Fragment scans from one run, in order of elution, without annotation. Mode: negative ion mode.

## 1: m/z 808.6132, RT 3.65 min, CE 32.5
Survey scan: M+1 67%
59.0120 53
100.9321 235
115.9193 999
120.1465 44
155.0367 58
158.9745 537
172.1340 56
222.7947 52
447.7254 61
509.9277 53
705.9501 64

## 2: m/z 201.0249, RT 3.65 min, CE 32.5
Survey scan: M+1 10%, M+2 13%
59.0123 999
87.0073 86
113.0592 23
157.0346 104
159.0138 39
201.0247 198

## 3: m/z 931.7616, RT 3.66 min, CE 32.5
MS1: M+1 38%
78.9575 999
103.9782 390
116.9270 475
168.0428 858
197.8338 365
281.2487 464
460.7650 405
513.8494 383
678.6384 420
857.7485 425

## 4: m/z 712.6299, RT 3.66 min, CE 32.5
57.0094 36
59.0123 296
61.9868 999
99.9678 37
188.1232 37
393.3935 101
394.3949 49
496.6820 48
596.1705 59
652.6549 185
704.7534 51

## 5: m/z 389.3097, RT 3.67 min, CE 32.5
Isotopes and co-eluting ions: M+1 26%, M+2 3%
59.0123 999

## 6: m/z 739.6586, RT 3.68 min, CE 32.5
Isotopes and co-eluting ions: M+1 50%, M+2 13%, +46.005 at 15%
59.0123 167
61.9868 999
420.4222 34
421.4221 58
679.6799 111

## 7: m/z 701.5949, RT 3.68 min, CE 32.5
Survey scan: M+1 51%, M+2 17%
59.0123 999
283.2653 20
387.2754 233
389.2638 26
566.1011 21
625.5446 99
641.5741 554

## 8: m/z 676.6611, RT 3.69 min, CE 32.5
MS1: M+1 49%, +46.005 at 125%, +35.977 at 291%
59.8881 128
196.8454 151
237.2214 244
280.0634 149
377.3779 190
394.4040 240
420.4233 999
485.1416 171
646.6511 195
676.6695 293

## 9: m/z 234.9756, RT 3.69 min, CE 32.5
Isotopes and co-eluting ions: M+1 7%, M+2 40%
59.0123 999
131.9709 21
148.9380 36
169.9174 21
207.9523 53
234.9748 21

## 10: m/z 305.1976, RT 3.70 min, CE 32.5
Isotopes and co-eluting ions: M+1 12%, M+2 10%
59.0122 146
60.9457 47
89.8601 48
96.9206 42
98.9089 45
141.0158 145
219.0873 999
289.1659 622
305.1973 794

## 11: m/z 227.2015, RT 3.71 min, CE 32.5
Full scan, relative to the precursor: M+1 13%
227.0913 73
227.1288 58
227.1650 102
227.2011 999

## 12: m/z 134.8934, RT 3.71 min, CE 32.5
72.0044 7
99.9242 24
134.8933 999

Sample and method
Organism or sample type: Homo sapiens
Acquired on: Thermo Q Exactive Orbitrap
Method: reversed-phase C18, negative mode
Extract: methanol
Material: whole blood
Clinical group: healthy control
Sample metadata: chromatography: Reversed phase; Phenomenex Kinetex C18 (30 x 2.1mm,1.7um); disease state: Healthy control
Dataset: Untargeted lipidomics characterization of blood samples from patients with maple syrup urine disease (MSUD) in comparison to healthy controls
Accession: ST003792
